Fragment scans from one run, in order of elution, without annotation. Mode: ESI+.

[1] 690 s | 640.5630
640.5721  87
638.4751  62
638.4163  48
638.3745  48
637.5328  51
637.4045  80
592.3074  54
573.4007  45
569.3186  71
554.3105  60
527.8022  56
510.5410  44
508.9867  51
470.3214  49
456.1956  61
436.9431  62
432.9139  55
426.2614  52
413.3066  63
413.2495  44
336.9109  55
333.9664  45
314.2068  69
311.2898  55
285.9141  46
283.2604  49
283.2222  54
265.9574  100
243.9454  54
226.9483  82
205.0440  51
200.0995  55
165.0176  54
158.9613  59
150.1266  48
111.0067  54

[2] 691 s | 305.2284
303.2119  73
303.1295  100
303.1037  62
261.1117  69
214.7694  73
200.1949  73
129.9874  96

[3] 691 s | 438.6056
436.9591  69
436.4185  90
436.3594  88
436.2675  64
433.1427  41
402.2527  62
400.3793  67
400.2440  60
379.2151  60
353.1117  64
315.1558  64
304.9676  62
295.2304  74
243.1253  62
236.9875  84
232.9797  100
226.9541  71
214.2512  72
197.2078  90
186.2193  60
185.0725  65
171.0614  64

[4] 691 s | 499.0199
497.2636  9
496.5433  3
496.4012  5
496.2855  4
496.2239  4
464.7769  6
463.7651  5
463.2725  4
459.0838  4
457.3174  4
457.2718  4
456.3186  7
455.3124  5
441.1617  4
431.1555  4
430.9113  7
401.0604  4
388.8590  5
385.9323  5
364.9344  6
363.0933  5
362.9265  14
329.1617  4
320.8684  5
294.9406  15
261.1261  4
228.9519  5
227.9504  4
226.9499  100
225.1144  4
213.0118  4
210.9983  5
199.0703  6
184.8891  4
158.9641  17
90.9793  5

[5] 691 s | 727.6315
725.5127  32
725.4063  24
699.4838  19
686.4349  56
685.4322  100
661.7903  21
656.8753  24
650.8665  22
609.9119  22
593.8231  18
592.8075  38
522.7875  20
498.9180  19
488.2909  25
471.2725  22
430.9142  20
412.8975  25
398.8718  20
375.9249  24
362.9227  19
362.6536  21
352.9659  19
320.9611  27
320.8791  21
316.1668  25
313.1808  20
311.2857  29
258.0854  21
252.8775  43
243.9388  20
226.9479  38
203.0597  23
184.8939  20
182.8945  23
158.9637  18
123.1162  30

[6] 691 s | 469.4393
467.3800  18
467.3009  13
467.2368  17
466.3079  44
453.4875  23
427.2807  23
407.1882  21
401.9256  18
401.2278  16
384.1754  23
381.1006  16
346.0841  17
336.9871  17
315.1487  24
305.1656  26
293.8713  22
289.0850  17
283.1715  18
283.1246  22
266.9637  29
265.9596  100
250.7952  22
236.1336  19
226.9481  21
226.2503  17
221.9729  19
200.9473  19
163.0205  20
158.9535  18
157.0402  16
151.0714  20
129.9885  23
115.0744  17

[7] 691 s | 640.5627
638.5965  55
638.3645  54
637.4739  36
637.4346  50
637.3801  67
613.3466  38
590.0085  37
574.9875  49
570.3165  37
569.3214  100
554.8701  42
554.2967  49
519.1678  40
516.2975  38
510.9134  47
465.2274  45
456.8325  50
447.9032  49
442.2824  40
430.9159  40
376.2491  38
373.1562  36
369.0587  42
364.9306  39
345.1668  50
341.0389  36
311.8371  39
311.2892  39
231.0309  35
227.1370  54
215.0786  43
199.0956  42
135.0052  39
129.9874  51
122.0894  41
108.0765  40

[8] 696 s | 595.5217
593.3021  30
592.4341  31
581.3427  32
579.6313  29
561.3633  36
550.5856  28
539.5957  32
538.6255  38
526.2925  93
525.2878  82
510.5642  40
494.5381  30
469.3321  31
461.9557  28
459.9181  39
430.9093  41
427.2696  28
390.8454  30
362.9232  29
346.8000  29
297.3342  34
294.9373  28
284.2884  29
282.3191  31
265.2507  38
262.0973  28
259.1197  33
252.8768  30
243.1229  41
226.9525  100
218.9130  28
216.9186  42
186.8857  28
185.8853  32
173.0795  29
158.9749  37

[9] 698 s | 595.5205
593.3636  43
593.2134  25
592.6384  34
589.8501  29
562.3531  31
546.8016  33
534.6011  26
525.2902  82
509.2675  26
506.5656  25
466.5296  26
453.2553  31
388.8463  28
371.7362  28
365.1936  27
362.9261  59
312.3439  25
311.3495  31
311.3004  26
296.3363  26
293.1730  28
282.3298  27
274.9721  26
267.2275  27
254.2799  28
243.9416  26
226.9540  100
221.1529  31
219.1130  25
218.9275  25
197.9745  27
189.0460  28
184.8872  54
158.9652  72
133.0842  24
129.9859  27

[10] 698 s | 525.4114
523.6001  51
523.5613  40
523.2859  18
522.5898  100
522.4899  15
522.3427  20
522.2740  21
511.3957  12
505.1336  14
486.9342  13
483.3755  14
476.9489  15
461.1815  12
458.9471  14
455.3079  19
391.9139  13
387.1888  13
385.1985  17
355.2018  15
331.9080  12
320.8600  27
312.3193  12
287.1469  14
285.2887  12
283.3127  26
270.3116  21
254.2770  16
239.2692  13
231.0858  17
228.2303  14
226.9456  13
216.9213  12
196.8535  13
186.8851  15
184.8893  38
151.1108  12

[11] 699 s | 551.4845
549.8569  16
549.4058  15
549.3348  21
549.3198  25
515.4749  15
509.5433  51
508.5446  69
507.2813  20
506.3004  15
504.2475  18
499.2201  15
494.5498  21
494.5144  17
493.5467  26
492.5496  100
482.2617  32
481.2699  65
470.3355  16
464.5182  23
447.9073  20
416.9666  15
416.0164  15
368.0884  19
339.3837  16
331.0415  17
298.3545  18
284.2976  17
283.3087  25
276.1507  17
271.0756  16
268.3015  16
267.1880  16
266.2878  18
265.9677  18
226.9517  20
140.0851  17

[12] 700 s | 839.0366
837.0172  6
836.5280  7
771.8611  9
770.8499  11
703.8742  8
702.9591  7
702.8649  36
687.1356  8
638.9822  7
636.8777  6
634.8759  32
605.8845  7
567.8850  9
566.8871  38
547.3406  6
537.9686  6
537.9202  6
498.9626  8
498.9004  24
469.9346  11
441.2956  6
430.9150  38
430.3133  7
427.8655  6
406.9556  6
363.9262  7
362.9262  20
320.8757  6
267.9790  7
265.9622  11
257.1051  7
256.9615  6
232.9858  6
228.9562  6
226.9525  100
129.9858  8

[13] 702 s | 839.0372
837.5187  8
803.8543  5
772.4907  7
771.4783  5
770.8699  16
703.9479  6
703.8715  8
702.8611  29
635.8841  7
634.8750  18
593.5078  6
575.3403  5
567.9005  9
566.8884  30
553.8673  6
537.9036  6
499.9094  8
498.9666  5
498.9001  21
494.2002  6
461.2274  6
430.9129  24
422.2733  6
362.9250  15
358.9647  6
352.8275  5
327.0280  5
321.2462  6
300.9846  6
289.0544  6
265.9647  14
226.9514  100
187.2388  8
159.9710  6
158.9664  16
132.9866  5

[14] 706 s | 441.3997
439.7637  31
439.5002  96
439.3494  22
439.2797  23
439.2369  18
439.1933  26
438.5038  100
438.2315  27
419.2257  21
403.4757  19
398.0545  20
391.1890  21
347.1444  23
325.7276  25
305.9698  20
299.1517  22
275.0986  17
261.1284  28
236.9911  22
215.0499  22
197.2083  22
186.2224  23
160.0520  24

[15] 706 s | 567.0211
565.3331  12
565.3244  16
563.8548  23
563.3163  10
548.5806  16
534.3253  9
530.2947  11
522.5612  12
520.5735  22
507.5874  11
506.5882  9
500.9879  10
498.9002  10
458.9326  11
435.1734  9
430.9160  26
363.9307  12
363.2723  9
362.9250  73
327.1980  9
326.8777  12
324.3536  11
295.1696  10
294.9366  32
293.9914  9
268.2933  10
265.9584  11
256.9557  9
255.2934  9
254.2961  16
229.2385  17
227.9545  10
226.9516  59
171.0592  9
159.9727  10
158.9640  100

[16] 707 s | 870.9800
803.6985  6
800.4808  6
796.9382  6
744.6052  6
707.0468  7
705.6983  6
634.8808  7
617.4449  6
597.1116  6
591.2671  8
566.8875  16
566.6411  6
549.4244  6
499.9050  6
498.9044  9
491.9967  6
462.1180  6
455.3112  10
441.3209  8
438.4962  6
435.2897  6
430.9118  17
379.9099  6
362.9237  15
333.9557  6
301.2064  7
294.9391  11
283.2525  7
265.9679  6
259.9144  7
255.9424  8
226.9496  100
181.1232  7
175.9655  6
163.1251  9
158.9601  7

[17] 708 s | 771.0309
769.4574  8
767.5339  7
741.9545  6
741.8562  5
727.6400  6
702.8555  8
701.3882  6
690.7266  6
634.2709  5
620.3273  6
568.9041  6
566.8867  31
537.9294  8
500.9090  6
499.8970  7
498.9024  36
469.9228  7
460.8752  6
430.9128  30
405.8382  6
398.3255  7
362.9260  19
305.1567  6
296.9437  5
294.9436  14
283.2767  5
279.2124  5
255.0557  6
227.9605  5
226.9501  100
215.9764  5
197.9767  6
165.0728  7
160.9650  6
158.9648  26
90.9797  6

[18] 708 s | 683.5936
681.5724  38
681.3862  100
634.8723  71
619.4009  34
613.3377  39
611.3948  48
605.9508  47
604.9227  37
604.3160  32
529.3389  34
479.2082  39
471.0242  39
464.7791  39
441.2837  29
430.9091  73
419.2715  31
325.0588  37
306.1585  36
305.1613  41
294.9311  48
293.2011  39
265.9654  40
263.1263  37
228.9530  42
226.9536  59
219.1166  31
216.1109  33
197.9735  28
173.0876  35
158.9609  40

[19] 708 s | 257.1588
255.0779  100

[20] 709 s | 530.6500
528.5505  42
527.8245  15
527.2991  15
527.2487  15
499.4226  15
469.3286  20
467.2317  16
465.3369  15
465.2038  16
430.9097  16
417.3466  17
399.3785  14
397.2817  16
393.0337  15
364.1625  14
363.1670  26
361.3454  15
327.2311  16
305.8069  16
305.1566  17
294.3197  20
283.1728  14
256.9562  20
232.1372  20
226.9521  100
226.8862  16
158.9675  35
157.0035  16
153.1260  14
129.9834  15

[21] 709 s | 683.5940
681.4058  41
679.4409  28
677.7224  31
667.4359  28
667.3330  31
651.2147  31
646.4050  31
619.5048  32
618.3811  31
614.3461  63
601.2870  31
583.3148  28
546.8961  31
544.2053  28
527.2213  28
508.5439  31
464.9206  41
392.4107  28
362.9138  34
352.8446  30
335.8572  31
320.0115  27
318.8557  31
311.2837  28
299.2660  27
266.8479  35
265.9654  31
257.9300  27
251.1904  35
250.1288  30
246.1077  35
226.9489  100
215.0854  31
165.0907  30
158.9630  30
129.9857  31

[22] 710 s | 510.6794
508.5448  100
508.3192  5
507.8140  4
507.3197  6
493.5471  3
492.5476  9
470.3332  3
469.3215  3
441.2899  3
415.7787  2
327.2169  2
304.9722  3
287.3176  4
286.3112  7
284.2916  7
283.3166  5
282.3141  12
268.2965  3
265.9610  2
258.2769  7
256.2664  9
255.2897  4
254.2834  19
182.1882  3
158.9641  2
142.0638  2

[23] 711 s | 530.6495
528.8159  32
528.5546  65
522.7440  20
510.9153  29
494.4588  28
465.7744  26
455.2450  26
439.2221  30
422.2301  22
393.2160  24
363.1704  24
362.9194  23
340.9263  24
325.0676  20
319.1362  25
294.9342  26
257.1187  23
230.1103  23
227.9543  23
226.9490  100
213.0242  28
195.8724  22
189.1120  23
158.9622  19
155.0648  23
129.9130  23
120.9866  26

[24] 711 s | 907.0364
904.9185  9
904.5743  23
903.5737  16
879.6058  9
877.8658  9
770.8456  17
736.8353  9
702.8669  24
673.8814  9
635.8727  13
634.8779  45
605.8984  13
566.8779  18
499.9203  9
498.9000  23
469.9102  14
437.1770  9
430.9137  14
420.9023  9
416.0221  9
399.2588  9
397.1505  9
363.9330  13
362.9239  26
359.1697  11
343.7500  9
321.8612  9
312.3030  11
294.9398  14
292.9624  12
271.0046  8
265.9572  15
226.9514  100
200.9452  10
159.9792  9
158.9647  31

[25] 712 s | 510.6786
508.5446  100
508.3316  6
507.7992  4
507.3239  6
493.5554  5
492.5495  9
442.2955  4
441.2960  3
286.3093  4
284.2946  7
283.3178  2
282.3135  11
258.2782  4
257.2602  2
256.2632  6
254.2829  8
240.2698  2

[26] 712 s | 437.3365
435.2165  47
433.7432  53
390.1905  55
365.1183  49
325.1645  63
320.8602  43
301.2202  57
232.9896  57
232.1309  75
186.2281  53
185.8883  68
184.8910  100

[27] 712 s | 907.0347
904.5729  27
903.5641  36
903.1237  8
861.2028  11
839.6758  9
804.8339  8
770.8469  41
719.8721  9
702.8630  27
635.8697  9
634.8831  29
628.4606  8
605.9136  8
566.8914  21
547.2354  9
499.9124  8
498.8972  36
469.9146  10
438.9427  8
431.9466  8
430.9113  22
401.9430  9
362.9228  21
359.8790  10
338.9563  9
294.9384  9
281.0437  8
266.9581  9
265.9607  13
226.9503  100
216.9305  9
212.1306  9
197.2253  9
175.2222  10
166.0763  9
158.9616  21

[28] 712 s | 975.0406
971.6494  10
939.8636  8
930.8513  9
907.8444  8
838.8425  20
831.0495  10
804.9241  9
776.0311  10
771.8630  9
770.8384  11
704.8327  8
702.8600  24
634.8666  19
566.8942  9
503.4142  10
498.9509  8
498.8875  14
469.3281  8
447.0925  10
445.0585  8
430.9156  40
420.8575  9
401.9439  11
362.9240  21
325.0568  9
315.1039  9
298.9801  8
294.9365  22
276.9658  8
265.9580  9
227.2711  9
226.9515  100
197.7622  12
179.0621  8
158.9595  12
129.9853  9

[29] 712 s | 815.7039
813.5546  34
811.6535  35
808.8070  31
767.2099  37
759.2668  30
751.5395  31
744.5682  31
741.8832  39
702.8515  36
677.0928  36
655.2010  34
613.2792  33
609.0938  36
583.8694  47
580.8443  35
540.9003  32
524.8068  36
515.8864  32
474.1207  30
455.3172  33
362.9288  61
352.8102  32
333.9598  33
315.1994  36
301.1412  37
294.9357  31
287.1508  42
265.9624  70
259.1134  30
243.9380  36
226.9500  100
209.0325  38
200.9480  38
197.9749  36
165.1289  31
150.1294  46

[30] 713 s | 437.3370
435.3482  85
435.2840  68
435.2019  70
434.3026  77
434.2622  68
321.8682  81
320.8631  55
305.0971  77
301.1708  79
267.0133  94
265.9706  75
236.9944  100
233.1141  98
226.9505  74
220.7894  68
202.8308  66
184.1107  83
172.1097  72
133.0844  92
112.0512  87

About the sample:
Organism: Cyanobacteria
Mass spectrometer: maXis
Preparation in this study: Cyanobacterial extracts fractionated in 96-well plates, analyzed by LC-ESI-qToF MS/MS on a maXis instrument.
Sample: method: LC-ESI-qToF MS/MS, maXis
Dataset: Cyanobacteria
Repository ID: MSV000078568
